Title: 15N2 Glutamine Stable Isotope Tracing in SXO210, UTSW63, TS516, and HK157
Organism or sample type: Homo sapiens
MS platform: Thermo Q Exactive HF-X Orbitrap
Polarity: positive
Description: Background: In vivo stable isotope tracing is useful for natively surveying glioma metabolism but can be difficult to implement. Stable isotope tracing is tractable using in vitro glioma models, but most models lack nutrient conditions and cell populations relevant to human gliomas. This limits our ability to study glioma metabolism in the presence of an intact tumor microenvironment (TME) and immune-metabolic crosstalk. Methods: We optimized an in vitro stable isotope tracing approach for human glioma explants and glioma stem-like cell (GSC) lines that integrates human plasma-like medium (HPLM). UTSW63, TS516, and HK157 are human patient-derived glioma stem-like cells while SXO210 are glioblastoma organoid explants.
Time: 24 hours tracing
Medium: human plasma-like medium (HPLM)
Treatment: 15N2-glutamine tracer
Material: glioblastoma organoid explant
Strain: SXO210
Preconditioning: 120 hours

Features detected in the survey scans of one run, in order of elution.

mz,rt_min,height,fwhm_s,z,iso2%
227.183,1.10,1.4e6,5,-,-
772.301,1.10,1.3e6,5,-,-
173.132,1.10,1.3e6,3,-,-
896.771,1.10,8.7e5,5,-,-
115.075,1.10,8.3e5,6,-,-
123.117,1.10,8.1e5,5,-,-
875.791,1.10,8.1e5,5,-,-
250.177,1.10,7.9e5,11,-,-
93.070,1.10,7.8e5,11,-,-
365.222,1.10,7.7e5,5,-,-
149.060,1.10,7.4e5,8,-,-
181.158,1.10,6.9e5,5,-,-
371.101,1.10,6.8e5,11,-,-
923.789,1.10,5.5e5,5,-,-
133.101,1.10,4.3e5,6,-,-
117.070,1.10,4.1e5,6,-,-
458.346,1.10,3.9e5,11,-,-
172.133,1.12,1.3e6,6,-,-
678.478,1.12,1.0e6,14,1,-
123.080,1.12,9.9e5,11,-,-
280.263,1.12,9.5e5,7,-,-
97.065,1.12,9.3e5,10,-,-
848.771,1.12,9.2e5,6,-,-
753.519,1.12,9.2e5,15,-,-
271.154,1.12,8.5e5,10,-,-
447.382,1.12,8.3e5,6,-,-
840.568,1.12,8.2e5,15,-,-
227.127,1.12,8.1e5,8,-,-
675.439,1.12,8.1e5,12,-,-
170.117,1.12,7.7e5,7,-,-
111.080,1.12,7.4e5,8,-,-
429.190,1.12,7.1e5,12,-,-
607.390,1.12,6.9e5,7,-,-
153.091,1.12,6.9e5,7,-,-
272.258,1.12,6.7e5,12,-,-
610.183,1.12,6.6e5,7,-,-
254.211,1.12,6.5e5,8,-,-
214.180,1.12,6.4e5,15,-,-
686.571,1.12,6.3e5,5,-,-
256.263,1.12,6.3e5,7,-,-
802.276,1.12,6.3e5,8,-,-
600.467,1.12,6.1e5,8,-,-
556.441,1.12,6.1e5,11,-,-
113.059,1.12,6.0e5,8,-,-
512.415,1.12,5.5e5,9,-,-
326.305,1.12,5.0e5,6,-,-
80.049,1.12,5.0e5,22,-,-
242.211,1.12,4.8e5,7,-,-
212.201,1.12,4.5e5,5,-,-
519.138,1.12,4.1e5,5,-,-
125.096,1.12,4.1e5,5,-,-
458.310,1.12,3.6e5,25,-,-
593.441,1.14,1.2e6,7,-,-
493.313,1.14,1.2e6,6,-,-
427.304,1.14,1.1e6,10,-,-
634.451,1.14,1.1e6,14,-,-
590.426,1.14,1.0e6,10,-,-
256.227,1.14,9.7e5,8,-,-
384.771,1.14,9.6e5,12,-,-
296.257,1.14,9.0e5,7,-,-
449.287,1.14,7.7e5,7,-,-
405.260,1.14,7.5e5,8,-,-
398.241,1.14,7.1e5,6,-,-
546.363,1.14,6.5e5,10,-,-
513.386,1.14,6.2e5,10,-,-
505.388,1.14,6.1e5,12,-,-
502.373,1.14,6.0e5,14,-,-
570.456,1.14,5.3e5,17,-,-
137.096,1.14,5.2e5,9,-,-
121.101,1.14,5.2e5,6,-,-
446.217,1.14,5.2e5,7,-,-
261.133,1.14,5.0e5,8,-,-
528.409,1.14,4.7e5,9,-,-
451.314,1.14,4.7e5,8,-,-
537.338,1.14,4.5e5,5,-,-
319.299,1.14,4.3e5,7,-,-
540.446,1.14,4.2e5,10,-,-
658.472,1.14,4.1e5,8,-,-
584.473,1.14,3.2e5,14,-,-
193.158,1.16,1.2e6,11,-,-
741.479,1.16,1.1e6,14,2,-
527.402,1.16,9.9e5,9,2,-
659.480,1.16,9.6e5,6,-,-
597.339,1.16,8.6e5,11,-,-
546.399,1.16,8.4e5,14,-,-
175.148,1.16,7.3e5,16,-,-
316.212,1.16,5.8e5,15,-,-
590.389,1.16,5.5e5,19,-,-
133.065,1.16,5.0e5,9,-,-
685.391,1.16,4.9e5,6,-,-
315.179,1.16,3.9e5,6,-,-
796.542,1.17,1.1e6,9,1,-
763.490,1.17,1.1e6,8,-,-
416.299,1.17,1.1e6,9,-,-
571.428,1.17,1.1e6,12,2,-
383.279,1.17,1.1e6,15,-,-
637.467,1.17,1.0e6,10,2,-
722.505,1.17,9.7e5,10,1,-
553.312,1.17,9.2e5,7,-,-
719.466,1.17,7.9e5,15,2,-
471.331,1.17,7.3e5,15,-,-
73.065,1.17,7.3e5,12,-,-
807.517,1.17,7.1e5,14,-,-
526.430,1.17,6.4e5,7,-,-
641.364,1.17,5.7e5,9,-,-
192.138,1.17,5.5e5,14,-,-
535.399,1.17,5.4e5,14,-,-
579.426,1.17,5.3e5,9,-,-
854.576,1.17,4.4e5,6,-,-
496.420,1.17,3.8e5,6,-,-
688.520,1.17,3.6e5,5,-,-
680.457,1.17,3.5e5,6,-,-
280.175,1.17,2.7e5,9,-,-
824.650,1.19,1.3e6,25,-,-
790.574,1.19,1.3e6,19,-,-
211.169,1.19,1.3e6,11,-,-
593.943,1.19,1.2e6,11,-,-
549.415,1.19,1.2e6,14,2,-
217.162,1.19,8.5e5,7,-,-
249.206,1.19,8.1e5,10,-,-
243.684,1.19,7.4e5,9,-,-
557.412,1.19,6.8e5,9,-,-
612.542,1.19,6.8e5,27,-,-
372.274,1.19,6.2e5,14,-,-
256.300,1.19,4.3e5,10,-,-
474.233,1.19,4.1e5,8,-,-
628.497,1.19,4.1e5,8,-,-
644.494,1.19,4.1e5,7,-,-
263.148,1.19,3.7e5,10,-,-
77.798,1.19,3.0e5,19,-,-
790.537,1.21,1.0e6,22,-,-
697.452,1.21,1.0e6,15,2,-
719.577,1.21,1.0e6,23,-,-
158.154,1.21,9.8e5,17,-,-
636.430,1.21,7.4e5,17,-,-
200.164,1.21,6.8e5,20,-,-
659.983,1.21,6.0e5,9,-,-
502.336,1.21,5.8e5,24,-,-
484.383,1.21,5.2e5,22,-,-
786.005,1.21,4.9e5,18,-,-
86.951,1.23,1.3e6,16,-,-
755.541,1.23,1.3e6,17,-,-
760.199,1.23,9.4e5,8,-,-
816.641,1.23,9.4e5,10,-,-
190.146,1.23,8.6e5,27,-,-
224.185,1.23,6.7e5,16,-,-
316.320,1.25,9.3e5,15,-,-
760.648,1.25,8.9e5,12,3,-
742.574,1.25,8.4e5,17,1,-
114.066,1.25,8.2e5,39,-,-
251.185,1.25,6.8e5,16,-,-
300.470,1.25,4.9e5,19,-,-
653.427,1.25,4.9e5,9,-,-
712.526,1.25,4.7e5,25,-,-
87.174,1.25,3.0e5,14,-,-
190.144,1.27,1.3e6,23,-,-
738.542,1.27,1.3e6,25,1,-
773.588,1.27,1.2e6,11,-,-
795.572,1.27,1.1e6,16,-,-
830.568,1.27,9.0e5,12,1,-
87.398,1.27,8.8e5,12,-,-
229.141,1.27,8.3e5,11,-,-
356.352,1.27,8.3e5,10,-,-
90.065,1.27,8.1e5,11,-,-
791.577,1.27,7.8e5,14,-,-
820.524,1.27,7.5e5,16,1,-
778.538,1.27,6.8e5,15,-,-
322.194,1.27,6.5e5,15,-,-
716.557,1.27,6.4e5,20,-,-
190.395,1.27,6.0e5,18,-,-
87.062,1.27,6.0e5,9,-,-
675.940,1.27,5.9e5,16,-,-
752.591,1.27,5.8e5,8,-,-
300.468,1.27,4.9e5,12,-,-
398.398,1.27,4.6e5,29,-,-
190.397,1.27,4.3e5,24,-,-
609.400,1.27,4.1e5,10,-,-
860.614,1.27,3.7e5,10,-,-
743.541,1.27,3.3e5,7,-,-
77.843,1.27,3.1e5,16,-,-
86.060,1.27,2.8e5,9,-,-
87.510,1.27,2.6e5,9,-,-
764.521,1.29,1.3e6,22,-,-
805.555,1.29,1.2e6,19,-,-
720.590,1.29,1.2e6,27,1,-
756.582,1.29,8.7e5,18,-,-
155.154,1.29,8.1e5,12,-,-
785.505,1.29,6.7e5,23,-,-
601.439,1.29,6.3e5,11,-,-
761.979,1.29,5.4e5,16,-,-
416.227,1.29,5.3e5,16,-,-
346.222,1.29,5.1e5,17,-,-
87.622,1.29,4.9e5,17,-,-
829.530,1.29,4.6e5,11,-,-
81.505,1.29,4.4e5,8,-,-
791.541,1.29,4.1e5,25,-,-
293.190,1.31,1.2e6,18,-,-
772.525,1.31,8.6e5,17,-,-
730.574,1.31,8.5e5,22,1,-
613.555,1.31,7.3e5,19,-,-
609.523,1.31,6.6e5,25,-,-
799.638,1.31,5.3e5,17,-,-
773.623,1.33,1.2e6,23,-,-
379.248,1.33,9.1e5,8,-,-
679.436,1.33,8.6e5,18,-,-
392.292,1.33,7.2e5,25,-,-
426.430,1.33,4.1e5,23,-,-
358.367,1.33,3.7e5,15,-,-
99.055,1.33,2.7e5,6,-,-
774.637,1.34,1.1e6,27,-,-
84.284,1.34,9.2e5,5,-,-
678.506,1.34,9.1e5,14,-,-
423.275,1.34,7.1e5,23,-,-
760.190,1.34,7.0e5,23,1,-
484.282,1.34,6.4e5,28,-,-
565.362,1.34,6.1e5,16,-,-
643.379,1.34,5.8e5,23,-,-
740.558,1.34,5.3e5,14,-,-
357.235,1.34,5.1e5,12,-,-
822.540,1.34,4.0e5,6,-,-
196.154,1.34,3.5e5,15,-,-
770.565,1.36,1.3e6,10,-,-
81.617,1.36,1.2e6,9,-,-
81.393,1.36,1.1e6,10,-,-
727.545,1.36,9.6e5,17,-,-
825.655,1.36,7.4e5,23,-,-
533.340,1.36,4.8e5,12,-,-
703.545,1.36,3.8e5,16,-,-
764.496,1.36,3.5e5,9,-,-
115.075,1.36,3.5e5,11,-,-
652.410,1.38,1.2e6,19,-,-
799.544,1.38,1.1e6,16,-,-
604.353,1.38,8.9e5,15,-,-
728.521,1.38,6.4e5,18,1,-
299.161,1.38,5.9e5,15,-,-
770.510,1.38,5.8e5,18,-,-
740.464,1.38,5.7e5,14,-,-
193.143,1.38,5.6e5,11,-,-
743.540,1.38,4.1e5,18,-,-
84.731,1.38,3.7e5,14,-,-
799.604,1.38,2.9e5,7,-,-
696.436,1.40,1.0e6,15,-,-
521.335,1.40,7.3e5,22,-,-
716.434,1.40,7.2e5,25,-,-
765.526,1.40,6.9e5,17,-,-
692.405,1.40,6.6e5,17,-,-
775.638,1.40,5.6e5,22,-,-
467.301,1.40,4.9e5,20,-,-
421.259,1.40,4.8e5,10,-,-
806.603,1.40,3.7e5,20,-,-
593.942,1.40,3.1e5,6,-,-
702.542,1.42,9.2e5,28,-,-
401.262,1.42,6.9e5,12,-,-
174.149,1.42,6.2e5,23,-,-
625.518,1.42,6.0e5,33,-,-
572.435,1.42,4.7e5,16,-,-
443.272,1.42,3.8e5,7,-,-
363.260,1.42,3.8e5,7,-,-
742.537,1.44,1.2e6,11,-,-
719.541,1.44,9.4e5,28,-,-
648.378,1.44,7.7e5,19,-,-
745.557,1.46,1.3e6,25,-,-
672.407,1.46,8.4e5,32,2,-
694.422,1.46,7.7e5,11,2,-
716.936,1.46,4.7e5,27,-,-
816.702,1.46,4.4e5,14,-,-
786.655,1.46,4.1e5,32,-,-
385.273,1.46,3.9e5,9,-,-
679.510,1.46,3.7e5,11,-,-
653.413,1.46,3.6e5,10,-,-
293.692,1.46,3.5e5,6,-,-
636.495,1.46,3.1e5,14,-,-
770.567,1.48,1.4e6,16,1,-
560.327,1.48,6.1e5,20,-,-
716.522,1.48,5.0e5,22,-,-
489.314,1.48,4.0e5,17,-,-
242.175,1.48,2.9e5,14,-,-
541.261,1.48,2.8e5,8,-,-
156.138,1.50,7.0e5,14,-,-
314.341,1.50,6.5e5,15,-,-
415.253,1.50,5.4e5,16,-,-
377.232,1.50,4.2e5,11,-,-
586.377,1.50,4.0e5,26,-,-
472.274,1.50,3.7e5,17,-,-
508.435,1.50,3.6e5,16,-,-
330.336,1.50,3.6e5,10,-,-
650.395,1.51,9.7e5,23,-,-
584.356,1.51,8.3e5,15,-,-
562.343,1.51,7.2e5,12,-,-
362.758,1.51,6.1e5,18,-,-
606.870,1.51,5.7e5,32,-,-
763.491,1.51,5.3e5,9,-,-
664.527,1.51,4.6e5,26,-,-
412.767,1.51,2.4e5,8,-,-
484.436,1.53,6.8e5,24,-,-
812.671,1.53,6.3e5,20,-,-
745.622,1.53,6.2e5,11,-,-
516.301,1.53,4.9e5,28,-,-
510.451,1.53,4.2e5,22,-,-
81.288,1.53,3.0e5,11,-,-
202.180,1.53,2.5e5,12,-,-
814.631,1.55,1.1e6,11,-,-
345.231,1.55,8.2e5,15,-,-
745.620,1.55,8.2e5,25,-,-
738.446,1.55,6.7e5,14,-,-
677.558,1.55,6.5e5,24,-,-
760.966,1.55,6.1e5,14,-,-
155.154,1.55,5.6e5,8,-,-
284.178,1.55,4.4e5,16,-,-
365.157,1.55,3.3e5,11,-,-
198.148,1.55,2.4e5,14,-,-
707.597,1.57,5.9e5,19,-,-
695.425,1.57,3.9e5,8,-,-
502.388,1.59,1.1e6,23,-,-
628.382,1.59,8.7e5,27,-,-
371.227,1.59,8.1e5,18,-,-
125.000,1.59,6.6e5,28,-,-
468.404,1.59,5.6e5,25,-,-
275.277,1.59,5.0e5,23,-,-
290.268,1.59,5.0e5,22,-,-
186.112,1.59,4.5e5,11,-,-
787.668,1.59,4.3e5,17,-,-
506.420,1.59,3.6e5,19,-,-
785.652,1.61,7.3e5,17,-,-
305.156,1.61,6.5e5,8,-,-
757.622,1.61,5.0e5,16,-,-
328.204,1.61,4.4e5,9,-,-
446.238,1.61,4.2e5,17,-,-
214.090,1.61,3.6e5,9,-,-
219.174,1.63,7.2e5,28,-,-
321.130,1.63,4.6e5,7,-,-
160.133,1.63,4.3e5,19,-,-
277.104,1.63,4.2e5,14,-,-
264.232,1.63,4.1e5,28,-,-
143.118,1.63,2.9e5,8,-,-
606.368,1.65,9.7e5,23,-,-
481.407,1.65,9.6e5,19,-,-
466.388,1.65,6.8e5,18,-,-
78.174,1.65,6.8e5,10,-,-
759.637,1.65,6.1e5,15,-,-
258.279,1.65,6.0e5,18,-,-
798.634,1.65,5.2e5,12,-,-
562.844,1.65,4.3e5,15,-,-
678.562,1.65,4.1e5,22,-,-
355.412,1.65,3.7e5,24,-,-
788.671,1.65,3.1e5,7,-,-
167.106,1.65,2.7e5,12,-,-
349.183,1.65,2.6e5,17,-,-
639.571,1.65,2.0e5,8,-,-
718.594,1.67,1.2e6,23,-,-
261.130,1.67,9.8e5,12,-,-
815.694,1.67,8.7e5,15,-,-
650.896,1.67,6.4e5,42,-,-
842.587,1.67,5.9e5,23,-,-
540.329,1.67,4.7e5,27,-,-
584.858,1.67,4.6e5,23,-,-
764.606,1.67,3.9e5,10,-,-
518.317,1.67,3.5e5,11,-,-
99.055,1.67,3.0e5,10,-,-
628.884,1.68,5.7e5,35,-,-
652.537,1.68,4.5e5,17,-,-
454.568,1.68,3.0e5,18,-,-
100.112,1.70,3.1e5,23,-,-
607.371,1.70,2.8e5,8,-,-
653.549,1.72,5.5e5,25,1,-
503.391,1.72,5.0e5,16,-,-
887.563,1.72,4.8e5,25,1,-
133.086,1.72,3.6e5,16,-,-
177.112,1.72,2.7e5,15,-,-
811.667,1.74,1.0e6,31,-,-
651.533,1.74,8.3e5,24,-,-
904.591,1.74,5.9e5,24,-,-
734.613,1.76,6.9e5,28,-,-
690.562,1.76,5.6e5,30,-,-
578.522,1.76,4.9e5,17,-,-
783.608,1.76,3.5e5,11,-,-
78.173,1.78,5.0e5,17,-,-
233.078,1.78,4.2e5,6,-,-
346.331,1.78,4.0e5,18,-,-
195.058,1.82,1.1e6,15,-,-
472.341,1.82,9.0e5,16,-,-
426.197,1.82,7.1e5,26,-,-
428.211,1.82,6.1e5,23,-,-
172.096,1.82,4.7e5,10,-,-
528.410,1.82,3.8e5,80,-,-
428.344,1.82,3.5e5,9,-,-
799.542,1.82,3.2e5,6,-,-
813.546,1.84,1.4e6,30,-,-
630.553,1.84,1.0e6,17,-,-
577.518,1.84,1.0e6,22,-,-
369.299,1.84,8.2e5,22,-,-
792.565,1.84,8.1e5,27,-,-
299.349,1.84,7.7e5,11,-,-
438.357,1.84,7.7e5,19,-,-
107.092,1.84,6.4e5,23,-,-
107.093,1.84,5.9e5,30,-,-
672.909,1.84,4.6e5,17,-,-
74.060,1.84,3.0e5,19,-,-
601.519,1.84,2.9e5,17,-,-
382.316,1.84,2.5e5,7,-,-
